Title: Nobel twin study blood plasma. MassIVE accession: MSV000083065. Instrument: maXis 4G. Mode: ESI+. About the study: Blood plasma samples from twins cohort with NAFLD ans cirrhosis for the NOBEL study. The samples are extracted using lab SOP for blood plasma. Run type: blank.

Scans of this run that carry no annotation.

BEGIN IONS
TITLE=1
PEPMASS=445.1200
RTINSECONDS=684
147.0658 295
149.0456 592
167.0560 185
207.0305 124
225.0419 222
324.9930 151
341.0169 132
359.0307 999
360.0245 310
429.0873 409
END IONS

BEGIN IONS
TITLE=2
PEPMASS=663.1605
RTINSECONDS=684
251.0472 152
299.0637 146
327.0761 214
328.0786 158
355.0746 129
383.1412 269
439.2041 215
495.2684 438
496.2768 156
663.1630 999
END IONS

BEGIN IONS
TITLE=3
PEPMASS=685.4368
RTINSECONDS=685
137.0090 100
209.0845 52
297.0847 98
353.1482 87
353.2821 72
429.0920 75
496.2764 63
683.2283 76
683.3466 55
685.4368 999
END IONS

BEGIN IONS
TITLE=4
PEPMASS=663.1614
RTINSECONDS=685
209.0118 177
301.0587 187
327.0762 394
383.1423 192
439.2003 277
495.2626 999
496.2741 435
552.3248 177
607.4008 397
663.1544 594
END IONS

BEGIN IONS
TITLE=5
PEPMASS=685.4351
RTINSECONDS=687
111.1144 39
184.0725 59
314.9465 44
355.0708 39
422.9783 39
506.3884 43
541.4680 42
644.6191 41
683.3372 39
685.4341 999
END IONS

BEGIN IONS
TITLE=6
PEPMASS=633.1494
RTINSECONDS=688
223.0623 72
224.0632 51
225.0511 53
300.0652 53
357.0686 69
371.1035 77
372.1028 138
373.0993 87
447.1160 52
633.1479 999
END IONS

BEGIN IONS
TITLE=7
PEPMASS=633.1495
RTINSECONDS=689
223.0629 74
225.0610 68
299.0622 56
301.0598 52
355.0679 43
357.0708 70
371.1007 60
372.1005 64
373.1004 116
633.1492 999
END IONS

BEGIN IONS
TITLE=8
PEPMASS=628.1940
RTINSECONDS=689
223.0644 592
225.0429 498
266.9985 316
281.0516 228
285.0093 440
299.0616 502
355.0707 716
356.0694 285
371.1017 999
372.1026 319
END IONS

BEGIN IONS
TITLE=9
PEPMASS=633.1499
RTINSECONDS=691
223.0636 50
225.0438 38
299.0620 34
355.0694 35
356.0703 30
357.0673 50
371.1013 49
372.1017 46
373.1011 81
633.1499 999
END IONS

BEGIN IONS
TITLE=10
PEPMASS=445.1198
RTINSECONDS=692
147.0645 114
149.0447 210
167.0558 210
225.0428 167
359.0282 999
360.0287 293
361.0278 151
429.0884 564
430.0892 191
431.0905 121
END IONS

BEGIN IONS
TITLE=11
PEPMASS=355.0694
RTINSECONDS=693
223.0652 173
260.0287 999
261.0310 290
262.0242 146
267.0016 187
285.0105 444
324.9918 117
331.3078 215
343.0018 116
355.0727 841
END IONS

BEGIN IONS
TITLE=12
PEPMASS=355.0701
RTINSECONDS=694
91.0582 307
225.0402 226
260.0291 578
261.0314 232
267.0064 301
285.0118 527
286.0130 220
303.0181 205
331.3026 319
355.0689 999
END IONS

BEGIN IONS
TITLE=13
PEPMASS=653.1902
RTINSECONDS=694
149.0456 180
167.0561 204
221.0820 204
239.0962 298
267.0022 166
285.0091 194
299.0619 410
355.0693 999
356.0746 291
357.0739 156
END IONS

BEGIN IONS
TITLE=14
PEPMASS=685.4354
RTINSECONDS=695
161.0992 40
184.0718 59
263.1315 45
299.0650 40
355.0638 58
363.2832 61
400.9923 45
518.9524 38
672.0004 40
685.4352 999
END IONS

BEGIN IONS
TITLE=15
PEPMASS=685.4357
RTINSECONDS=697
167.0506 51
223.0618 128
225.0425 58
299.0694 60
355.0715 94
359.0410 58
361.0223 52
361.0526 56
683.3292 64
685.4401 999
END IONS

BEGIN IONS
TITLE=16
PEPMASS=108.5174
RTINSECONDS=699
77.5026 142
89.0116 171
91.5065 102
92.2517 117
97.5094 219
98.0123 441
98.6620 77
99.5118 601
100.5046 124
108.5168 999
END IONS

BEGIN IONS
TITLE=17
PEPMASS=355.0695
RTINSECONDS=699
81.0692 143
91.0564 140
151.1061 147
228.9659 200
262.0193 151
266.9995 385
268.9786 264
269.9841 140
285.0069 705
355.0666 999
END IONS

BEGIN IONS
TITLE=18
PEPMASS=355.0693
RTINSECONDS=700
76.0266 168
115.9655 197
127.0126 192
220.8267 164
250.9674 287
268.9950 344
285.0085 463
286.0109 156
353.2291 151
355.0683 999
END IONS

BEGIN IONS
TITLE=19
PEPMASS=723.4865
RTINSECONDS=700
327.0794 329
383.1427 341
439.2020 360
495.2674 884
551.3278 553
607.3868 319
663.4564 999
664.4539 397
685.4398 985
686.4387 270
END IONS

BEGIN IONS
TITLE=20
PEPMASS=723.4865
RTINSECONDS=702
184.0733 433
327.0764 661
383.1418 447
439.2019 757
495.2693 999
551.3304 743
663.4578 871
664.4633 655
685.4341 917
686.4438 483
END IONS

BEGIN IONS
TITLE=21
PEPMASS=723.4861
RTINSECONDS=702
184.0722 308
327.0783 435
383.1382 546
439.2021 372
495.2645 701
551.3277 568
607.3958 383
663.4567 999
664.4598 621
685.4413 567
END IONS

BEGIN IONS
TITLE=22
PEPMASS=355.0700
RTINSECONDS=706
91.0582 238
250.9693 127
266.9889 292
267.9967 156
268.9931 159
285.0103 505
286.0111 224
287.0038 186
325.0115 122
355.0708 999
END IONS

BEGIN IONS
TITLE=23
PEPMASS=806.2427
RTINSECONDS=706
86.0962 27
124.9994 69
184.0731 999
185.0762 44
END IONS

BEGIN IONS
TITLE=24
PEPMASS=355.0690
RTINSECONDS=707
261.0289 117
267.0015 128
268.0067 145
268.9748 117
269.9773 111
285.0089 554
286.0128 134
296.9104 85
338.2271 81
355.0714 999
END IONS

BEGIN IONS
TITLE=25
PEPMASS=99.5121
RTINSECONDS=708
78.9986 248
79.0652 37
79.9948 135
83.9956 83
88.0036 761
89.0053 47
93.0018 78
96.9762 55
97.0097 999
98.0051 426
END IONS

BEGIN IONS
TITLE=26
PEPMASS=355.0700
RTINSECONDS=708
184.0756 137
267.0001 231
268.9811 114
269.9777 110
285.0081 208
286.0108 94
289.0203 99
323.0033 85
353.3451 107
355.0713 999
END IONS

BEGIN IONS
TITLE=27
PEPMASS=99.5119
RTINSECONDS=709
78.9989 140
83.9966 56
88.0044 866
89.0012 100
97.0096 999
98.0067 205
END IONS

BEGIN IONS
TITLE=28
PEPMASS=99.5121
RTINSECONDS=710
77.9307 57
78.9993 231
87.9762 30
88.0039 691
89.0010 267
97.0095 999
98.0088 144
END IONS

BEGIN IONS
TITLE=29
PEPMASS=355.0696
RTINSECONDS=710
91.0552 100
185.0765 84
210.9922 66
250.9633 140
267.0013 134
267.9918 75
268.9819 127
269.9787 143
285.0084 434
355.0694 999
END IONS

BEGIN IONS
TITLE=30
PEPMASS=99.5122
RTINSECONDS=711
79.0009 200
79.9960 30
83.9971 29
88.0049 350
89.0021 30
97.0090 999
97.9802 33
98.0047 142
END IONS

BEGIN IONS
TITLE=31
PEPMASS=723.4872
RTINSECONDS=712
327.0787 426
383.1407 611
439.2018 493
495.2654 999
551.3274 433
607.3941 285
663.4520 821
664.4551 389
685.4360 809
686.4338 270
END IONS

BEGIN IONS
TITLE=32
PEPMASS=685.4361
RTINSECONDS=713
137.0564 15
168.0512 18
184.0720 25
297.0876 31
299.0587 38
355.0683 60
356.0726 25
445.1173 21
461.9489 16
685.4371 999
END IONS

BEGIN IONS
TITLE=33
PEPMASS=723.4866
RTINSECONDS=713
327.0784 559
383.1402 356
439.2039 474
495.2657 639
551.3287 451
607.3917 243
663.4517 999
664.4585 417
685.4380 499
686.4411 208
END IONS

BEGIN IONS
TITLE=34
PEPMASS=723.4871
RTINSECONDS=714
327.0754 298
383.1393 401
439.2023 605
495.2663 865
496.2721 284
551.3281 474
607.3949 299
663.4533 999
664.4595 445
685.4330 644
END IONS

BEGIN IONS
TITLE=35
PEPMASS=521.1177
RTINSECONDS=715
149.0438 159
207.0300 240
223.0638 999
224.0658 264
225.0425 571
281.0497 292
299.0615 964
300.0646 245
301.0607 236
503.1054 136
END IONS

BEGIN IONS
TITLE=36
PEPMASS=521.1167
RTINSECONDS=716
207.0319 177
223.0641 999
224.0617 226
225.0444 551
281.0508 232
297.0832 140
299.0607 869
300.0594 241
301.0622 213
415.0345 170
END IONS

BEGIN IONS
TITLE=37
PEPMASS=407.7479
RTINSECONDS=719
86.0961 415
124.9994 307
163.0122 438
184.0734 999
189.0053 410
191.0031 359
262.2524 417
337.1657 757
339.1660 396
407.7452 272
END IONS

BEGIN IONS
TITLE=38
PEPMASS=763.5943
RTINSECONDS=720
86.0961 31
124.9993 68
184.0732 999
185.0764 112
186.0783 24
759.5739 55
760.5824 236
761.5876 128
END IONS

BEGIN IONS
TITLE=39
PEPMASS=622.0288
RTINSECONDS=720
101.0639 61
184.9823 56
269.9374 57
326.9930 74
359.0291 61
540.0159 59
567.1547 60
619.3878 111
619.4906 57
622.0306 999
END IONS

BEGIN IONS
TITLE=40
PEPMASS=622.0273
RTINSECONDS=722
173.0356 88
197.0513 82
227.9218 102
243.9396 135
245.9322 82
246.9274 123
250.9810 82
540.0048 102
619.4858 108
622.0322 999
END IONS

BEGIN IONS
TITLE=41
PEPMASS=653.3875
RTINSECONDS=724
207.0309 126
211.0323 132
225.0401 249
355.0739 286
357.0653 126
359.0276 278
429.0819 232
431.0592 223
513.7230 129
653.3882 999
END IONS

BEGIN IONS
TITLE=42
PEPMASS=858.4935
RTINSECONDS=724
95.0842 119
184.0719 999
265.9829 201
268.0053 177
284.0029 644
286.0055 127
322.0145 143
575.5036 129
576.5099 141
758.5797 240
END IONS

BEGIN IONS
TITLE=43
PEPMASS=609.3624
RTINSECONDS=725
209.0146 115
269.9789 98
282.2743 98
285.0078 102
300.0685 107
355.0672 330
356.0763 150
400.9851 105
510.0143 98
609.3617 999
END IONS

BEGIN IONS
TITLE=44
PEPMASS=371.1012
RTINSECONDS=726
91.0571 280
184.0766 283
266.9945 276
268.9867 192
285.0124 510
308.9112 175
355.0683 999
356.0671 535
369.1924 224
371.1009 280
END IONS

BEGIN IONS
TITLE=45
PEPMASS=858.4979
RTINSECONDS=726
125.0015 307
184.0722 999
225.0401 407
265.9854 369
268.0021 803
283.9993 985
285.0089 330
371.1030 248
374.0915 205
478.3240 259
END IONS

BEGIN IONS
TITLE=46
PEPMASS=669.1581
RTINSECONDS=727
207.0312 367
267.0007 411
281.0504 509
285.0096 595
299.0622 616
355.0703 999
356.0693 352
357.0682 290
371.1027 350
429.0870 299
END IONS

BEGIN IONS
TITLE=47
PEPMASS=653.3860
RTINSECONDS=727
149.0457 186
167.0593 90
225.0409 217
239.0918 157
355.0739 168
356.0648 145
360.0333 194
429.0892 399
430.0892 165
653.3898 999
END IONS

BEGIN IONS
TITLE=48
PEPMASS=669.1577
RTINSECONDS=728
223.0668 272
225.0426 343
266.9973 144
281.0517 177
285.0094 224
299.0621 394
355.0718 999
356.0720 320
371.1024 232
372.0992 187
END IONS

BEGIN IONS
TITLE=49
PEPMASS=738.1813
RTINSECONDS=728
86.0973 39
124.9977 79
184.0734 999
185.0775 89
285.0065 31
299.0562 35
734.5730 158
735.5682 84
736.5764 38
738.1816 274
END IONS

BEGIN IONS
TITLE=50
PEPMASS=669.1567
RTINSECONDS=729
225.0430 340
266.9998 235
281.0514 339
285.0087 380
297.0807 219
299.0593 485
355.0698 999
356.0694 461
371.1002 633
372.1026 256
END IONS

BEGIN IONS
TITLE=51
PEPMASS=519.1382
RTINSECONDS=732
147.0640 150
149.0453 142
167.0563 302
281.0535 253
299.0612 999
300.0640 296
301.0605 193
359.0260 207
415.0350 315
503.1102 164
END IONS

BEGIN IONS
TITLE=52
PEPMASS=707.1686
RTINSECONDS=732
184.0738 385
223.0629 72
225.0437 89
226.0418 90
281.0509 72
299.0595 78
355.0659 80
357.0690 144
372.1003 114
707.1693 999
END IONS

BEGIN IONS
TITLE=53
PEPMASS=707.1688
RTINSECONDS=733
184.0722 95
225.0437 100
299.0626 94
300.0623 70
355.0676 80
371.1018 95
372.1027 68
373.0996 79
447.1198 63
707.1688 999
END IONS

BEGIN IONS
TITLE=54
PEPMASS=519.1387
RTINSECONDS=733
147.0665 147
149.0444 295
167.0557 287
239.0954 156
281.0506 318
299.0618 999
300.0618 291
301.0609 226
344.9760 189
415.0357 207
END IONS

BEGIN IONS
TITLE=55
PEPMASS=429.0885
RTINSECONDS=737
91.0547 158
147.0615 106
149.0452 182
167.0571 226
325.9873 98
341.0210 172
342.0186 142
359.0299 999
360.0284 279
429.0896 781
END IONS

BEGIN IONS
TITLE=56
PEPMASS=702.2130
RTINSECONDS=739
184.0732 984
223.0627 438
225.0419 545
299.0616 600
355.0706 523
359.0299 360
371.1013 999
372.1024 390
373.1038 331
445.1200 555
END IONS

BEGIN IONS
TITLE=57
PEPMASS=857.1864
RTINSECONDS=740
184.0718 102
223.0623 140
225.0435 94
285.0126 77
299.0638 110
355.0677 135
356.0714 107
371.1009 92
441.2946 97
857.1852 999
END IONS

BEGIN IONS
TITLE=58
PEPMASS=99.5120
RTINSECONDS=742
78.9973 207
79.9950 47
82.0663 30
88.0034 478
89.0056 49
91.9427 51
96.9844 31
97.0092 999
97.0871 36
98.0063 204
END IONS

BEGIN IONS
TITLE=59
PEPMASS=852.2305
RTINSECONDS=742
184.0741 964
223.0652 653
225.0432 588
297.0822 391
299.0610 766
355.0707 702
359.0273 450
371.1033 999
445.1228 369
808.0021 393
END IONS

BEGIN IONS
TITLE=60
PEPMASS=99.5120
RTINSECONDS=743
78.9983 285
83.9966 75
87.9814 53
88.0043 540
89.0002 99
89.0419 22
93.0021 119
97.0092 999
98.0042 231
END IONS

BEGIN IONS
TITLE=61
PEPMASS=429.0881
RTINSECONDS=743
86.0927 678
163.0178 799
165.0915 721
170.9943 799
184.9875 617
185.0152 825
337.1582 652
357.1887 704
359.0265 999
407.7439 825
END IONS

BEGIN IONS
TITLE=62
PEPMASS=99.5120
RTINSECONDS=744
78.9978 52
79.9971 69
88.0047 438
93.0014 85
97.0091 999
98.0077 307
END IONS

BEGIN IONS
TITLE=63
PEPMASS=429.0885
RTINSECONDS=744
86.0952 296
149.0413 367
184.0746 544
211.0260 282
337.1690 449
342.9960 269
359.0251 941
360.0294 289
407.7480 275
429.0891 999
END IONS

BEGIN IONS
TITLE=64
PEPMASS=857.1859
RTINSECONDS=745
184.0729 80
207.0323 54
223.0623 115
225.0422 100
285.0058 50
299.0611 86
355.0700 101
371.0992 85
372.1024 60
857.1860 999
END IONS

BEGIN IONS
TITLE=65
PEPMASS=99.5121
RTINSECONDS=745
78.9975 94
79.0541 52
88.0048 530
88.9986 48
97.0088 999
98.0084 154
END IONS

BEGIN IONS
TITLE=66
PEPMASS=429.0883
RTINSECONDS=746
147.0622 240
149.0433 255
165.0901 143
167.0541 189
185.0114 135
341.0165 187
359.0259 999
360.0269 283
361.0329 174
429.0901 838
END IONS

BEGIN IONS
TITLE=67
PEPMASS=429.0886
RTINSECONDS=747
86.0954 151
91.0567 132
149.0453 443
167.0559 362
184.0775 276
341.0220 186
359.0265 896
360.0305 409
408.7464 180
429.0926 999
END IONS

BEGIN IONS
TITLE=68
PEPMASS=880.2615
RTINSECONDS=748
184.0733 424
225.0425 182
299.0635 231
305.9793 999
306.9851 195
355.0698 389
359.0274 193
371.1029 362
372.1024 175
429.0850 187
END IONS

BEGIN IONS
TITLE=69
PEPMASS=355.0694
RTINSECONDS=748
91.0586 192
250.9736 174
264.2603 139
267.0036 274
268.9763 228
285.0082 999
286.0119 341
295.1033 139
335.2543 135
355.0711 932
END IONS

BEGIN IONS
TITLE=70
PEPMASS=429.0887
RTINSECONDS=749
149.0462 410
167.0546 160
225.0414 176
324.9907 147
341.0164 235
359.0283 999
360.0296 221
361.0228 195
427.2256 187
429.0887 646
END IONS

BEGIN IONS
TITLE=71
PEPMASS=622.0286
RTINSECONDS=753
229.9223 118
245.9366 74
285.9501 97
311.9469 66
477.9872 76
539.9998 101
619.1168 225
620.1286 81
620.4044 73
622.0268 999
END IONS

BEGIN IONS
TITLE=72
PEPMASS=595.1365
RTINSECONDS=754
223.0621 288
225.0428 347
265.0195 231
267.0006 205
281.0515 499
297.0838 528
299.0626 999
300.0624 239
301.0601 260
355.0707 559
END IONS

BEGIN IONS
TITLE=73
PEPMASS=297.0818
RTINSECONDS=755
179.1057 425
209.0129 344
225.0434 507
237.1057 263
248.9888 545
265.0184 483
266.0168 320
267.0004 617
281.0506 483
283.0279 999
END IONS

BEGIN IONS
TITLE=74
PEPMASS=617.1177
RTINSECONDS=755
224.0672 56
225.0436 123
227.0415 92
299.0656 85
301.0578 66
355.0754 80
356.0769 69
357.0659 92
373.0870 79
617.1207 999
END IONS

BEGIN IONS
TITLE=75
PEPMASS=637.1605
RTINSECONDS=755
149.0448 290
167.0548 163
239.0959 337
281.0515 169
285.0088 169
299.0605 334
355.0693 719
356.0713 236
357.0716 190
637.1535 999
END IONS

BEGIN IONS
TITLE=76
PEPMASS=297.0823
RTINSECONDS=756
111.9830 183
223.0271 231
225.0437 306
248.9905 630
265.0160 201
267.0004 611
281.0521 999
282.0494 339
283.0296 887
285.0215 246
END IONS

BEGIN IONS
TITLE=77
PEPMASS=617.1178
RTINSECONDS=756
208.0320 42
225.0441 71
283.0477 52
297.0901 71
299.0663 128
301.0602 101
355.0723 37
356.0709 77
357.0674 73
617.1191 999
END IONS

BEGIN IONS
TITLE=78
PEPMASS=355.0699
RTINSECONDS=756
161.0965 151
167.1120 194
184.0674 114
285.0071 416
286.0116 139
287.0031 173
303.0244 139
352.3548 123
353.2464 126
355.0665 999
END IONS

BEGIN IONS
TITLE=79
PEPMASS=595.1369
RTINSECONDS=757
207.0310 224
223.0639 396
225.0426 551
281.0506 366
285.0090 163
297.0829 397
299.0617 999
300.0627 240
355.0696 522
356.0706 222
END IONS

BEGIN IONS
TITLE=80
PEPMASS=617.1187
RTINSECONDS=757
223.0626 79
224.0654 39
225.0438 88
297.0838 50
299.0685 108
300.0635 90
301.0595 87
356.0702 47
357.0676 99
617.1180 999
END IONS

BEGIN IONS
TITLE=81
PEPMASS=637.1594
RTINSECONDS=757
149.0431 724
239.0945 999
266.9965 576
281.0504 373
285.0088 473
299.0607 808
355.0713 687
400.9847 394
418.9986 390
637.1581 759
END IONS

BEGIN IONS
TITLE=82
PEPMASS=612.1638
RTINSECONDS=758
207.0316 380
223.0626 822
225.0435 812
281.0503 381
285.0104 235
297.0841 456
299.0613 999
300.0624 323
355.0703 637
609.3590 283
END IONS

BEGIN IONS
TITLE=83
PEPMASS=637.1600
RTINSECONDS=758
147.0658 402
149.0457 591
267.0025 412
281.0500 433
285.0085 477
299.0583 474
355.0687 941
357.0710 384
635.0958 403
637.1530 999
END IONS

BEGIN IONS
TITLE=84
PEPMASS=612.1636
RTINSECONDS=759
207.0318 348
223.0640 756
225.0430 737
281.0522 357
297.0822 588
299.0629 999
300.0642 325
355.0712 635
356.0702 323
609.3582 395
END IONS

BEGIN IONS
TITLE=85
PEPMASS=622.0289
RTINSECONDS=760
115.1093 75
193.0889 70
207.1350 72
245.9360 69
301.0583 66
455.9966 77
540.0057 99
619.1136 793
620.1182 373
622.0281 999
END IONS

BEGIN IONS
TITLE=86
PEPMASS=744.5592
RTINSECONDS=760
124.9966 46
151.1501 21
184.0727 999
185.0769 30
299.0602 25
603.5323 144
604.5369 78
741.4403 138
742.4385 52
742.5742 39
END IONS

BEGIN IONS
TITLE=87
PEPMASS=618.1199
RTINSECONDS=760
271.9299 270
299.0610 526
309.9522 389
331.9488 371
374.0788 296
540.0132 420
615.1639 270
615.3129 270
616.3399 265
618.1143 999
END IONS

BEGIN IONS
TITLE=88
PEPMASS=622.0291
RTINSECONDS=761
173.1591 62
228.9079 63
245.9396 70
309.9476 75
540.0139 108
619.1266 210
619.1786 74
619.3964 92
620.1179 124
622.0266 999
END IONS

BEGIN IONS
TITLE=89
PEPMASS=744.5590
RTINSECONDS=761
124.9999 91
184.0738 999
185.0779 119
239.0972 58
299.0631 56
355.0711 85
603.5366 206
604.5355 99
741.4410 340
742.4471 103
END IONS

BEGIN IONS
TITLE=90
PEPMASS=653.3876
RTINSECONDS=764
109.1001 80
184.0738 71
207.0348 69
223.0600 130
225.0430 63
284.1090 57
297.0790 70
355.0721 55
361.0061 68
653.3860 999
END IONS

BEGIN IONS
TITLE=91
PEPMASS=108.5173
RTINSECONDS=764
78.9982 612
88.0046 999
89.0034 474
97.0089 344
101.0145 396
106.0151 620
END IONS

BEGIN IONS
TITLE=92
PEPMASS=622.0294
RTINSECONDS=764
228.9086 57
269.9422 47
393.9644 40
413.9731 45
477.9849 95
540.0070 99
619.1182 58
619.3387 64
619.4004 71
622.0289 999
END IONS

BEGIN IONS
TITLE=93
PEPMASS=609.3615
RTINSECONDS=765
138.1047 49
156.0853 58
225.0415 56
239.0925 63
266.9933 62
355.0734 105
375.1711 57
445.1114 60
606.4432 56
609.3617 999
END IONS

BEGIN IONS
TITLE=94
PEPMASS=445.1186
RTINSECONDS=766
149.0450 366
207.0306 439
223.0658 710
225.0396 881
324.9864 380
341.0208 394
359.0273 999
429.0926 965
430.0901 395
431.0930 450
END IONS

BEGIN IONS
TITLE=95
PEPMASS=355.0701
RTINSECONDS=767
91.0552 227
184.0764 196
224.0961 127
266.9987 279
280.2395 115
285.0051 363
331.9049 118
333.8186 150
353.1991 207
355.0722 999
END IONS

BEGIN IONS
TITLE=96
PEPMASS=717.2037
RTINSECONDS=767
161.0947 56
184.0718 288
185.0709 34
282.2797 38
299.0651 28
300.0570 31
476.0114 33
535.9760 31
715.2330 50
717.2029 999
END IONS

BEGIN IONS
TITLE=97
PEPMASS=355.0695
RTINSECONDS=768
91.0573 212
124.0867 132
145.0848 135
265.2735 175
266.9998 227
268.9750 357
285.0108 778
353.1648 160
353.3564 151
355.0665 999
END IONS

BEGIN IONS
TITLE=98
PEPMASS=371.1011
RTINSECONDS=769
91.0597 267
266.9991 424
268.9795 142
269.9830 167
281.0476 250
285.0080 530
299.0597 227
355.0692 999
356.0745 229
357.0658 165
END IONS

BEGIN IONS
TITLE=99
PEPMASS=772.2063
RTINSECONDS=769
124.9991 84
184.0729 999
185.0761 137
225.0445 78
251.0957 58
299.0625 82
768.5927 74
769.1323 89
770.1257 72
770.6069 145
END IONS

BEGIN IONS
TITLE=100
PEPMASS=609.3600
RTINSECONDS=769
105.0747 36
207.0366 57
225.0412 92
355.0719 110
370.0894 40
371.1019 87
372.0993 64
506.3570 34
538.2564 39
609.3618 999
END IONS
